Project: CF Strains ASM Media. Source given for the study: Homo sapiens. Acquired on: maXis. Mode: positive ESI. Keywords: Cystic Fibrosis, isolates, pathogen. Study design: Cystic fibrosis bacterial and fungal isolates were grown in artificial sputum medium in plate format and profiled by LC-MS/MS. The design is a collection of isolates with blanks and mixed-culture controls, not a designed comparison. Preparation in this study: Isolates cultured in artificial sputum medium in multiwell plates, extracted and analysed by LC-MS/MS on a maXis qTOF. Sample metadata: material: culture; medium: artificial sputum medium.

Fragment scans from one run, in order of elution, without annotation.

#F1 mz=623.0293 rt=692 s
149.137  198
232.919  195
264.264  195
289.947  242
415.971  192
455.995  192
477.994  206
540.004  440
558.018  593
620.365  281
620.604  211
621.368  259
621.404  211
623.034  999

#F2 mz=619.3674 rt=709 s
108.084  270
111.057  237
151.069  263
264.262  233
290.936  233
291.954  267
292.923  237
314.221  240
477.996  586
540.006  759
541.003  285
553.045  259
558.018  357
619.369  999

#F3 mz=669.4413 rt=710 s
184.886  105
197.154  123
226.255  109
262.830  129
283.287  143
311.297  165
312.300  133
397.226  113
439.374  107
460.429  115
488.335  129
511.216  113
667.592  125
669.444  999

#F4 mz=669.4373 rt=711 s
87.043  181
155.003  170
203.126  197
209.108  170
310.934  140
312.303  153
381.194  148
391.289  172
463.414  145
474.337  145
599.554  145
637.363  142
667.393  175
669.440  999

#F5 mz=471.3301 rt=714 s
95.087  119
108.970  89
114.090  113
130.156  136
199.140  103
248.138  117
298.959  119
405.177  89
424.980  109
425.271  91
440.407  111
469.393  107
469.533  91
471.325  999

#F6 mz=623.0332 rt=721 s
112.042  271
144.076  331
200.062  327
265.271  331
373.967  285
455.992  280
540.004  808
558.006  999
559.088  271
603.016  276
617.873  299
619.351  359
620.369  350
623.036  845

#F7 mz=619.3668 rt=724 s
192.074  146
327.070  149
328.106  146
331.956  143
353.011  155
353.972  341
374.975  149
475.988  226
476.993  140
477.986  240
540.006  461
558.010  398
612.188  186
619.367  999

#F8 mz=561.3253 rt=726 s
158.968  123
196.978  159
228.989  146
258.103  128
275.254  121
281.289  126
310.310  139
457.275  139
515.314  167
540.125  139
556.847  136
559.379  575
559.519  308
561.326  999

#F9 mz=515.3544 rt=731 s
107.964  107
110.104  129
125.132  121
227.167  91
257.267  105
302.838  91
399.181  115
416.369  105
446.682  95
475.223  95
512.519  133
513.374  117
513.532  127
515.355  999

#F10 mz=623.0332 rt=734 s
147.970  484
167.139  477
212.920  598
264.277  416
358.360  447
369.980  492
433.989  484
439.318  416
458.000  416
477.990  916
540.001  500
558.019  507
621.377  583
623.035  999

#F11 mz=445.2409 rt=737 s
51.966  109
133.086  107
140.046  125
184.884  109
216.916  127
353.241  123
385.175  140
399.237  286
399.320  157
400.242  119
403.247  125
443.259  109
443.328  123
445.241  999

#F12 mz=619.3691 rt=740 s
107.082  152
185.083  187
214.202  189
222.969  160
229.927  150
344.983  184
373.969  150
423.241  181
457.274  242
522.514  155
540.007  439
544.390  189
558.023  158
619.362  999

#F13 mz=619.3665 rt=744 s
80.945  213
112.076  197
123.994  203
233.077  200
277.072  203
290.028  206
323.818  200
346.287  233
353.962  246
411.979  216
417.022  197
540.010  279
616.583  249
619.363  999

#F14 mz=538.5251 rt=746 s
82.068  114
93.066  118
198.866  116
213.771  120
252.269  252
256.260  303
264.269  999
265.271  360
282.280  478
282.315  114
283.087  126
284.275  126
400.991  130
503.505  120

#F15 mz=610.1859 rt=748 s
221.082  313
239.097  238
240.095  248
266.999  149
281.048  193
285.009  468
286.013  145
299.061  216
355.069  999
356.073  145
359.031  142
415.041  166
418.992  213
419.997  155

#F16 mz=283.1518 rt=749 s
105.047  110
146.054  332
174.865  106
175.063  255
181.086  108
186.054  999
198.101  98
199.064  125
201.073  96
202.087  125
240.236  106
242.277  100
251.110  104
281.303  108

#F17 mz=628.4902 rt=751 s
111.074  77
112.862  74
115.090  96
118.117  75
123.035  83
158.959  83
230.197  72
240.218  92
325.253  78
542.535  104
547.003  101
560.499  999
561.377  89
561.505  487

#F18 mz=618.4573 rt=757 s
80.946  553
87.047  679
111.112  650
135.002  524
240.948  592
371.967  534
393.966  534
534.987  524
540.007  640
560.504  999
560.551  562
615.592  699
616.583  679
616.677  524

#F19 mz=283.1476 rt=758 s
83.007  123
98.019  123
144.083  123
146.059  163
147.066  171
158.063  108
175.062  304
186.054  999
189.077  136
200.076  111
203.053  113
227.116  146
247.150  102
281.183  125

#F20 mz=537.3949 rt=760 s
79.053  31
93.068  23
109.101  37
124.111  28
252.268  184
253.269  35
256.260  37
264.162  23
264.269  999
265.273  175
282.278  200
283.283  52
520.505  31
537.394  567

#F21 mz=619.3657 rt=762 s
205.124  184
290.008  154
331.956  197
353.959  157
393.972  248
395.973  157
401.226  154
403.818  151
477.989  446
537.395  259
540.006  454
558.022  230
617.417  270
619.368  999

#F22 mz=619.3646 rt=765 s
114.971  241
137.076  296
198.087  253
268.851  225
310.315  296
406.795  241
455.991  221
477.982  269
478.009  233
537.372  320
540.008  336
559.050  221
617.447  225
619.370  999

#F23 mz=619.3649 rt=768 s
148.105  145
216.994  189
222.994  160
228.072  167
272.934  145
329.101  160
393.973  182
402.723  149
415.962  142
573.370  369
578.331  138
581.900  182
615.564  142
619.364  999

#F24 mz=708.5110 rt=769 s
165.109  123
439.200  163
440.202  153
495.266  639
496.270  245
551.331  637
552.332  527
589.303  117
607.388  989
608.394  297
609.397  307
663.453  999
664.453  478
665.442  237

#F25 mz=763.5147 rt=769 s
99.090  91
101.069  999
102.123  233
117.088  82
184.073  195
200.132  96
229.142  120
258.164  87
261.172  94
415.220  97
481.317  91
537.385  132
538.385  101
607.381  84

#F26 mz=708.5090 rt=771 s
495.262  567
495.324  49
496.267  150
496.351  56
551.326  802
552.330  321
553.323  54
554.342  65
607.388  999
608.392  504
609.387  232
663.450  598
664.458  272
665.451  80

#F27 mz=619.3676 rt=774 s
146.003  151
165.943  157
186.953  175
248.928  172
254.923  172
264.267  199
290.011  202
477.985  208
515.317  166
540.009  397
572.473  178
575.367  199
577.325  163
619.366  999

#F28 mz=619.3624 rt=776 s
137.064  266
185.152  180
254.935  180
264.269  373
267.265  239
335.117  239
389.159  180
475.991  321
479.943  194
540.002  432
573.365  211
574.372  225
617.452  211
619.362  999

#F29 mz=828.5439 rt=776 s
84.046  75
124.085  84
164.081  84
164.148  84
165.112  528
165.140  88
166.095  999
167.094  146
175.037  102
247.159  105
451.978  87
691.689  69
763.499  87
813.704  112

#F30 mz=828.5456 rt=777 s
87.039  95
121.095  95
124.086  240
165.111  613
166.095  999
167.101  157
197.081  95
268.857  128
350.713  101
371.211  90
648.629  138
671.620  91
685.445  154
686.441  91

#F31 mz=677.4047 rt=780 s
439.205  171
440.201  68
495.263  670
496.267  155
538.401  48
550.970  54
551.327  999
551.420  62
552.332  193
607.388  923
608.394  264
663.451  493
664.455  142
677.411  117

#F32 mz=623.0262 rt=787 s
101.071  394
197.151  362
203.989  313
252.273  313
264.266  486
331.948  329
353.961  362
393.970  626
475.994  356
477.985  486
540.001  999
620.378  448
621.403  410
623.033  599

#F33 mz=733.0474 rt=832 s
115.035  75
192.076  71
514.780  88
535.869  78
585.819  91
609.716  78
617.975  74
622.022  123
622.996  79
640.262  107
644.013  999
644.088  88
645.010  178
648.704  95
